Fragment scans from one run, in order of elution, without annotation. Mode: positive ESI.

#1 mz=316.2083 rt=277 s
123.1503   999; 184.1143   780; 188.2376   151; 253.1470   360; 255.1474   582; 255.9962   167; 270.9415   273; 288.0896   246; 298.2419   613; 299.2539   420

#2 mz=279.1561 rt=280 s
148.9526   280; 167.0243   125; 197.1700   44; 205.0262   999; 209.1674   74; 223.2146   61; 234.9415   55; 237.9228   70; 243.2159   116; 261.0907   300

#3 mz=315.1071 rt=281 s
117.0667   369; 165.0275   151; 184.1991   163; 187.0748   623; 212.1415   167; 241.1517   253; 269.1587   427; 273.0114   255; 297.1792   999; 298.2222   255

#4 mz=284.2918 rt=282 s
99.1330   54; 136.0527   55; 210.1383   65; 223.0305   108; 224.1876   60; 239.1196   103; 242.9494   70; 248.1693   90; 266.1891   999; 267.1927   692

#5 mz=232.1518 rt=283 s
98.0589   118; 107.0690   947; 109.0036   158; 158.0948   166; 170.1152   999; 170.9948   175; 173.0936   85; 174.1257   417; 200.1037   349; 214.1777   274

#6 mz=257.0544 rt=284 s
102.0905   29; 117.0685   38; 129.0685   27; 131.0478   91; 131.0840   264; 141.0682   31; 144.0553   39; 159.0785   999; 175.0132   23; 257.0537   119

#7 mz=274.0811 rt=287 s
105.0684   38; 113.0696   35; 128.9525   43; 131.0475   61; 131.0839   150; 159.0784   999; 170.0012   44; 196.1094   258; 201.0438   45; 257.0537   279

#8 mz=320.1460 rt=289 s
114.0901   94; 124.0743   698; 127.0850   68; 133.0632   888; 142.0846   77; 152.1051   68; 179.0679   649; 250.1518   999; 292.1507   871; 320.1453   455

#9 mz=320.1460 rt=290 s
114.0756   122; 133.0768   312; 179.0847   880; 207.0431   32; 238.1465   39; 250.1140   999; 288.0787   26; 292.1168   920; 302.3447   61; 303.1107   28

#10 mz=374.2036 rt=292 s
286.1031   217; 304.0772   663; 304.9157   14; 315.9670   21; 338.0782   11; 339.3452   21; 356.1516   999; 357.0855   148

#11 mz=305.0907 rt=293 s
109.1001   35; 164.9187   72; 168.0744   42; 201.0438   647; 219.0541   317; 227.9223   78; 245.0695   999; 259.2399   31; 265.9374   128; 305.0917   248

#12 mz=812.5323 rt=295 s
207.9514   700; 454.2916   94; 560.8651   96; 605.6471   679; 627.5768   873; 714.5515   544; 725.6903   999; 727.1031   89; 795.6135   160; 804.4192   125

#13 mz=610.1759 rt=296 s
149.0430   177; 221.0816   287; 239.0919   122; 281.0478   170; 285.0064   273; 299.0583   173; 355.0659   999; 400.9791   108; 415.0326   82; 418.9891   58

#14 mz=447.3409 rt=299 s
141.0700   505; 149.0762   132; 289.0673   999; 307.1405   408; 387.0655   92; 389.1849   179; 411.1578   104; 429.0710   173; 430.0342   138; 431.1617   470

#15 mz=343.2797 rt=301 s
119.0518   298; 231.1222   999; 240.2431   760; 243.1179   527; 282.1583   899; 283.1179   230; 307.2539   86; 325.2351   508; 326.2238   418; 334.8408   81

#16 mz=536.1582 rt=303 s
149.0428   658; 167.0536   129; 221.0815   156; 281.0475   947; 299.0578   999; 326.9618   105; 341.0145   108; 344.9722   288; 359.0238   162; 415.0317   523

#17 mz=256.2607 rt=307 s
98.1237   31; 131.0270   36; 158.9882   999; 197.1518   36; 214.7594   26; 221.0384   44; 224.1693   32; 238.0995   287; 239.0883   198; 256.2604   33

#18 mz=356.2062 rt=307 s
127.0851   25; 163.0140   16; 250.1521   599; 267.9648   46; 274.1288   29; 286.1285   642; 316.8548   121; 320.2301   18; 326.8495   33; 356.2060   999

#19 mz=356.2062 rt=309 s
250.2020   428; 274.0834   77; 286.1127   999; 287.2162   34; 296.1220   34; 311.3223   31; 320.2886   57; 321.1289   26; 338.2853   62; 339.2039   104

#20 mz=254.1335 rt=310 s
194.1017   122; 195.1426   162; 209.1327   95; 210.1169   114; 218.1841   169; 219.0983   165; 222.1736   119; 226.2056   107; 236.1118   999; 236.9896   593

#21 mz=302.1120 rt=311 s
144.1112   90; 202.0096   110; 241.1834   296; 243.1620   139; 256.1195   271; 257.2789   133; 266.2809   140; 267.2434   86; 283.2229   177; 285.0265   999

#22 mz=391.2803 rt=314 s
113.0785   262; 148.9428   787; 166.9681   176; 259.7929   14; 261.0097   262; 275.1501   12; 279.0584   999; 333.2505   15; 373.1975   36; 374.3472   11

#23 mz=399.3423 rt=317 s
98.9834   52; 101.0586   242; 101.0951   98; 111.0429   598; 129.0532   469; 143.0088   117; 147.0636   53; 199.0704   999; 255.1926   109; 299.1582   387

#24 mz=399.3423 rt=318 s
111.0290   33; 128.9786   128; 198.9539   143; 255.1103   870; 269.1010   28; 273.1936   228; 299.1219   999; 338.9425   39; 341.2126   65; 381.4030   114

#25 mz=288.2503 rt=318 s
98.9832   19; 106.0851   999; 124.9983   29; 177.0652   86; 178.0686   325; 227.1975   374; 256.0561   16; 265.9375   26; 270.2396   43; 288.2501   159

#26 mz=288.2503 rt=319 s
106.0336   999; 111.1086   22; 178.0841   132; 215.0428   39; 227.1071   322; 229.1624   48; 246.1818   23; 256.0797   29; 270.1156   238; 271.1115   312

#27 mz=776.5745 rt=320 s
487.3268   56; 494.3074   62; 591.6534   999; 679.0801   55; 712.0493   85; 732.5082   121; 759.1168   68; 759.9011   132; 761.7075   141; 762.6145   72

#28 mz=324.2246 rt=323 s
113.0696   358; 142.0957   999; 186.0849   599; 193.1311   115; 195.1465   117; 210.1573   491; 212.1730   534; 254.1469   613; 306.2505   119; 324.2290   185

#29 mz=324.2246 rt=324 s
142.0838   76; 186.1187   52; 210.1338   177; 212.0974   684; 254.0978   999; 254.9902   24; 256.1447   183; 280.3011   60; 306.1613   75; 307.2094   50

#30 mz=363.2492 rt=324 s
99.1032   76; 140.8911   73; 142.1210   168; 149.0215   999; 207.0259   72; 236.9558   70; 307.0982   504; 317.0272   75; 317.1331   65; 322.8472   179

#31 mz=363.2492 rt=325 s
99.1298   276; 148.9889   200; 246.1741   39; 247.0553   999; 265.1321   138; 277.9829   25; 327.2214   25; 334.8734   26; 345.1012   175; 346.2295   55

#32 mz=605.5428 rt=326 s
95.0845   336; 97.1001   223; 109.0999   278; 111.1154   111; 121.0999   172; 123.1155   141; 135.1151   184; 149.1310   96; 265.2497   185; 605.5428   999

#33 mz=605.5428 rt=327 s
265.2662   256; 518.0114   142; 519.8269   146; 529.0228   151; 547.4338   999; 560.2889   153; 569.9319   153; 587.3611   276; 588.4167   867; 589.3484   154

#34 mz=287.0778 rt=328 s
159.1273   81; 176.9968   999; 178.0095   40; 222.9498   150; 226.1944   104; 227.0269   87; 241.2222   40; 255.1150   276; 269.1720   585; 270.2305   293

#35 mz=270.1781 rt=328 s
156.0751   52; 168.0749   21; 171.0745   83; 188.1008   39; 200.1006   999; 229.9211   161; 238.1524   21; 239.9163   50; 253.0947   17; 270.1788   162

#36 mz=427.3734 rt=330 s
92.9491   17; 100.1042   19; 101.0587   504; 111.0429   999; 129.0531   699; 147.0628   58; 237.1478   24; 261.0781   22; 269.2068   45; 353.2359   24

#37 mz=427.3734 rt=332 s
111.0020   29; 128.9751   133; 141.1491   24; 269.1565   999; 287.2052   243; 315.2440   21; 369.1667   15; 391.2968   12; 409.3628   46; 410.2478   49

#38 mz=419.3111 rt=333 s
85.0778   125; 127.0328   610; 149.0123   194; 275.1162   999; 293.1257   531; 359.0260   48; 361.2356   63; 374.9755   58; 401.1712   188; 402.2196   165

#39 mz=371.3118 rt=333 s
101.0587   415; 111.0428   999; 129.0531   939; 138.9912   85; 147.0634   126; 195.0336   400; 268.2600   397; 285.0062   126; 329.0821   69; 361.9595   90

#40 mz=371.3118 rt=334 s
111.0874   26; 129.0102   223; 147.0471   233; 241.1362   269; 259.1375   999; 311.0493   33; 313.2526   70; 353.1821   76; 354.1697   52; 355.0709   169

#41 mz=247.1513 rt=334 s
113.0588   684; 121.1001   758; 128.9521   698; 135.1154   682; 149.1309   823; 155.0153   817; 187.1460   535; 189.1238   655; 229.1565   999; 229.1918   873

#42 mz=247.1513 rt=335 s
72.9737   74; 113.0774   452; 131.0473   979; 134.1380   50; 188.2007   38; 189.0255   999; 205.0265   119; 211.1721   49; 229.1025   395; 230.0300   41

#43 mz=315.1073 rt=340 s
116.9926   229; 179.1154   240; 187.0450   266; 233.1607   157; 257.0448   237; 265.0880   176; 269.1748   288; 279.2054   224; 297.2567   999; 298.0497   469

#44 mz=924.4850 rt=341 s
584.2183   142; 586.3104   143; 642.3817   163; 727.7224   161; 761.6875   155; 810.7003   159; 839.1801   511; 861.1691   287; 862.4484   180; 906.4645   999

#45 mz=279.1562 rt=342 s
149.1050   265; 167.1533   61; 183.2013   45; 203.1614   94; 205.0610   999; 218.9460   59; 223.1589   62; 237.8728   68; 243.2541   90; 261.1690   464

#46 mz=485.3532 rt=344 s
101.0592   35; 102.0902   700; 123.1152   74; 128.1050   49; 184.1671   999; 202.1046   73; 302.1926   233; 345.2354   36; 385.2651   271; 485.3523   939

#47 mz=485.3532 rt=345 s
184.1538   999; 302.1448   194; 385.3546   151; 416.1821   188; 424.8084   149; 440.8042   168; 449.3003   99; 464.9827   96; 467.1685   295; 468.3980   367

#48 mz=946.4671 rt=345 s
643.3368   137; 703.3727   139; 721.3831   999; 723.3986   97; 739.3928   116; 765.3735   93; 783.3836   75; 884.4656   186; 928.4519   134; 946.4673   116

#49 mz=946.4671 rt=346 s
643.4824   47; 721.4060   332; 739.4790   134; 765.3917   148; 783.4122   615; 866.6167   48; 868.5425   82; 884.5311   99; 928.4729   999; 929.5087   70

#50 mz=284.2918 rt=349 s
123.9612   108; 162.0242   109; 223.2599   101; 223.9994   181; 239.1017   193; 242.1520   108; 249.2416   193; 252.1607   126; 266.2180   791; 267.2086   999

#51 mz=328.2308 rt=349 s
98.9831   999; 204.9254   236; 211.8747   289; 217.1405   239; 299.7716   271; 300.1776   909; 318.8526   951

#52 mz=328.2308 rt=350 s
172.2155   118; 174.9668   130; 251.0058   397; 251.9849   238; 252.9821   224; 270.2098   697; 292.2073   122; 300.1197   273; 310.1319   695; 311.1227   999

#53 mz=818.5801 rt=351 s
616.2141   24; 632.9950   125; 633.7168   999; 646.2529   31; 719.8666   34; 731.5339   213; 758.3234   52; 786.4177   39; 800.7185   31; 801.5217   120

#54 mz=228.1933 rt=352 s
115.1159   17; 127.1556   16; 129.1485   28; 147.1851   18; 151.1196   32; 168.1686   25; 175.1842   313; 193.0995   789; 210.1535   225; 211.1117   999

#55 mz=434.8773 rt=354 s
209.0058   47; 210.8926   128; 212.9926   35; 320.9997   419; 322.9126   999; 324.9121   418; 374.8852   48; 390.9792   44; 417.2122   305; 418.3539   42

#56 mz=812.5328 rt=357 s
207.8956   919; 454.2681   92; 548.2341   56; 605.6515   842; 627.6010   999; 645.7226   70; 714.5573   369; 725.5765   839; 795.2961   115; 804.0734   74

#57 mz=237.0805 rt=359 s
105.0323   34; 116.9667   999; 134.9770   114; 152.9872   25; 191.0830   32; 193.0986   15; 195.0337   642; 209.0933   14; 219.0778   40; 227.9224   30

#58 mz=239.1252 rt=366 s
133.0851   298; 151.0994   90; 163.0687   765; 165.1401   75; 177.1581   123; 178.9955   95; 195.1109   65; 203.2214   210; 211.2424   110; 221.1255   999

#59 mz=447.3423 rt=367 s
141.0280   999; 289.2081   928; 307.0541   387; 331.0757   151; 387.2730   201; 389.2142   403; 403.1493   234; 429.2396   641; 430.1567   268; 431.0750   799

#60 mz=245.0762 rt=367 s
128.9520   55; 158.0708   137; 185.0574   115; 189.0883   23; 201.0437   37; 213.0522   40; 214.0593   73; 217.0386   128; 217.0832   204; 245.0777   999

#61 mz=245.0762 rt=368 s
115.1177   99; 133.0105   107; 163.1100   103; 167.0276   112; 186.0740   187; 187.0504   155; 189.0440   85; 213.1118   99; 217.0893   260; 227.1579   999

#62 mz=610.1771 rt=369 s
149.0431   152; 221.0814   255; 239.0919   100; 281.0478   145; 285.0066   269; 299.0579   171; 355.0657   999; 400.9790   112; 415.0312   95; 418.9894   57

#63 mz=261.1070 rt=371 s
183.1375   150; 187.0382   196; 189.0720   90; 201.0084   368; 205.0723   128; 215.0386   159; 216.9839   306; 219.1503   150; 233.0105   100; 243.2063   999

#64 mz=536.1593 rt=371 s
149.0431   638; 167.0536   117; 221.0815   140; 223.0606   122; 281.0479   903; 299.0581   999; 341.0142   115; 344.9726   265; 359.0240   163; 415.0320   531

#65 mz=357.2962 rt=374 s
115.0377   535; 227.9222   251; 237.9181   84; 243.0534   181; 244.0573   282; 251.1555   73; 267.9647   357; 287.1315   134; 316.8544   999; 326.8493   236

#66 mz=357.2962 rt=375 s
113.1124   106; 115.0183   337; 132.9868   177; 227.0966   220; 244.2754   78; 245.1902   999; 287.1803   89; 339.1423   141; 340.1396   62; 348.8264   55

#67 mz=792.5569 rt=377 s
605.7007   136; 606.6622   120; 607.6406   999; 705.6179   128; 706.4740   50; 729.4469   90; 757.5586   62; 774.3872   114; 775.5573   64; 784.8671   60

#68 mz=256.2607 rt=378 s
194.1851   96; 195.9566   123; 197.1643   122; 210.1910   65; 220.2119   183; 221.1058   89; 224.1594   80; 228.0493   123; 238.1986   999; 239.1575   590

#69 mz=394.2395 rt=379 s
113.0583   400; 131.0689   180; 163.0144   66; 188.1823   47; 224.1967   49; 305.0669   46; 337.0197   321; 338.0229   999; 339.0232   66

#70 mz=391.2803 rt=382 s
71.0859   73; 113.0639   273; 148.9267   819; 166.9534   161; 260.2614   31; 261.0612   245; 279.0912   999; 331.0319   13; 373.2407   19; 374.2662   13

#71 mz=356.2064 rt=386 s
127.0851   330; 152.1051   462; 154.0957   83; 168.0746   125; 204.0508   108; 206.1625   85; 238.1518   70; 250.1519   672; 286.1282   999; 356.2058   110

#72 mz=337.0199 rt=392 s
141.0682   72; 151.0137   108; 159.0785   48; 163.0136   175; 169.0738   23; 175.0133   103; 181.0237   31; 227.0439   89; 239.0437   28; 337.0195   999

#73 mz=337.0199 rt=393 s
147.0508   208; 162.9692   276; 175.0057   468; 261.0473   185; 277.1419   449; 291.1115   207; 301.3497   209; 309.3284   336; 319.1685   999; 320.0856   501

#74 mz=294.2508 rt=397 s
113.0697   28; 127.0848   10; 142.0957   99; 154.0956   999; 195.1466   429; 212.1729   12; 224.1729   372; 277.0745   26; 294.2506   960

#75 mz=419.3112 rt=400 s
85.0936   63; 127.1059   564; 149.0246   152; 275.0445   999; 293.1719   571; 297.2473   85; 384.3404   44; 401.0962   208; 402.0891   128; 410.3092   53

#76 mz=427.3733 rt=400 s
101.0586   564; 111.0428   999; 129.0531   680; 147.0630   57; 164.9161   23; 176.1883   21; 185.1130   22; 269.2085   68; 309.8241   20; 422.9517   23

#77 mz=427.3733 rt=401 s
111.0764   35; 128.9859   125; 141.0976   17; 251.1726   16; 269.1274   999; 287.1450   238; 315.2065   16; 409.2308   57; 410.2751   52; 418.6838   16

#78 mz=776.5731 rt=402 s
460.3415   48; 568.5563   58; 591.6061   999; 634.7604   60; 700.4235   56; 739.2106   51; 745.1053   52; 758.3215   97; 759.2196   145; 759.9923   51

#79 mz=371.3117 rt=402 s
101.0586   386; 111.0427   679; 116.9666   510; 129.0530   467; 138.9909   150; 147.0631   81; 195.0335   999; 268.2605   443; 268.9458   81; 285.0055   73

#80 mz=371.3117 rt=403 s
111.0620   35; 128.9839   266; 147.0348   222; 241.1332   365; 259.1172   999; 268.2164   129; 329.0598   51; 353.1989   85; 354.1863   57; 355.1122   204

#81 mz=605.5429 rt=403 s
95.0845   455; 97.1001   237; 109.0999   294; 111.1155   155; 121.0997   175; 123.1153   165; 135.1152   185; 265.2495   191; 267.2647   90; 605.5422   999

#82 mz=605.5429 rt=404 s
265.2516   717; 267.2596   434; 516.1576   411; 545.2070   508; 547.4177   745; 560.9866   533; 570.2803   382; 578.1126   366; 587.1234   999; 588.2380   362

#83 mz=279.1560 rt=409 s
123.0591   54; 149.0437   223; 166.9713   78; 169.0919   53; 204.9819   999; 233.1759   133; 243.1024   141; 251.1366   78; 261.1186   663; 261.8809   73

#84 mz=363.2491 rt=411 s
99.0705   235; 149.0019   159; 203.0909   25; 247.0415   999; 265.0422   192; 301.0691   43; 302.8912   62; 331.0807   27; 345.3231   297; 346.3322   50

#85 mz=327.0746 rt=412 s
175.0386   53; 207.0523   51; 250.9813   999; 251.8983   31; 253.2151   27; 267.1683   96; 281.2395   22; 284.1484   20; 309.2117   187; 310.1993   51

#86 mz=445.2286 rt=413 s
257.1247   137; 341.1489   70; 384.2708   83; 387.0059   68; 389.0770   72; 400.7078   61; 427.0796   293; 428.2211   123; 429.1577   999; 436.8741   140

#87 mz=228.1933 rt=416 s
112.9907   10; 129.1100   19; 135.0495   14; 151.1521   22; 175.1071   329; 193.0959   747; 210.1092   171; 211.1154   999

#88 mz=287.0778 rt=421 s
177.0873   999; 223.1229   52; 225.0681   77; 228.1313   43; 241.1261   111; 243.0647   66; 251.1278   58; 259.1217   83; 269.1575   293; 270.1790   101

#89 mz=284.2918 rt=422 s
225.2021   79; 238.0713   65; 239.1554   117; 242.1059   102; 249.1381   107; 256.2293   127; 266.1005   531; 267.1727   999; 268.0473   161; 284.2916   220

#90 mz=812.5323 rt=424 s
207.9469   985; 355.1954   50; 454.2516   75; 605.5668   893; 627.6207   840; 714.6475   457; 725.5404   999; 726.7727   51; 754.9293   40; 794.6979   52

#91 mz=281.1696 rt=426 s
182.1869   107; 207.1280   103; 223.1026   106; 235.0943   100; 239.0813   83; 245.1420   171; 249.1294   80; 253.2074   144; 263.1420   999; 264.2232   63

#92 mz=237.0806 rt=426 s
116.9667   898; 131.0478   29; 134.9770   127; 152.9872   31; 159.0422   42; 191.0831   247; 195.0336   999; 209.0934   170; 219.0777   88; 227.9225   40

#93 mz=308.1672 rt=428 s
105.0322   55; 152.1049   80; 168.0744   70; 224.9761   171; 229.9209   120; 238.0769   999; 266.9865   157; 267.9364   219; 277.9350   54; 290.1703   125

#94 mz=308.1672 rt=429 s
100.9766   45; 188.0090   150; 196.0451   29; 233.1854   70; 238.0760   384; 246.9781   999; 250.1461   54; 266.9777   138; 290.0592   284; 291.1382   72

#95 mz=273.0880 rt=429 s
114.9333   13; 116.9668   75; 139.1110   15; 151.0740   25; 161.0336   18; 212.1981   128; 244.9970   19; 255.1344   23; 255.1713   42; 273.0877   999

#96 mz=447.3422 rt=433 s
85.0935   201; 141.1028   716; 167.1276   131; 289.1856   999; 307.1438   834; 362.8497   131; 386.9423   124; 429.1202   539; 430.1364   287; 431.1407   521

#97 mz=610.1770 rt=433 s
149.0430   163; 221.0816   292; 239.0921   105; 281.0479   168; 285.0064   276; 299.0585   181; 344.9734   62; 355.0659   999; 400.9796   142; 415.0336   111

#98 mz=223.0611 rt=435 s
105.0942   100; 139.1070   27; 151.1120   32; 167.1645   39; 177.1462   251; 187.1099   44; 195.1447   51; 205.1181   344; 207.0078   999; 209.0867   36

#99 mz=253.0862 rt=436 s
105.0323   434; 108.9252   251; 116.9666   186; 168.9817   559; 195.0329   171; 217.1555   154; 229.9206   999; 235.0717   140; 235.1662   197; 239.9161   361

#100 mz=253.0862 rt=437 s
169.1304   86; 177.1125   89; 192.9993   202; 195.1176   336; 197.1568   97; 207.2466   73; 210.9944   277; 217.2091   264; 221.1580   84; 235.1537   999

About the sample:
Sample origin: Homo sapiens
Mass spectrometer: LTQ Orbitrap Velos
Method: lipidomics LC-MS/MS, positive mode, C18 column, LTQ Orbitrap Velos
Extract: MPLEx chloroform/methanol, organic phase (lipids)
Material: cultured lung cells, lipid extract
Treatment: pandemic H1N1 influenza virus (Cal04)
Strain: Calu-3
Time: 36 h
Title: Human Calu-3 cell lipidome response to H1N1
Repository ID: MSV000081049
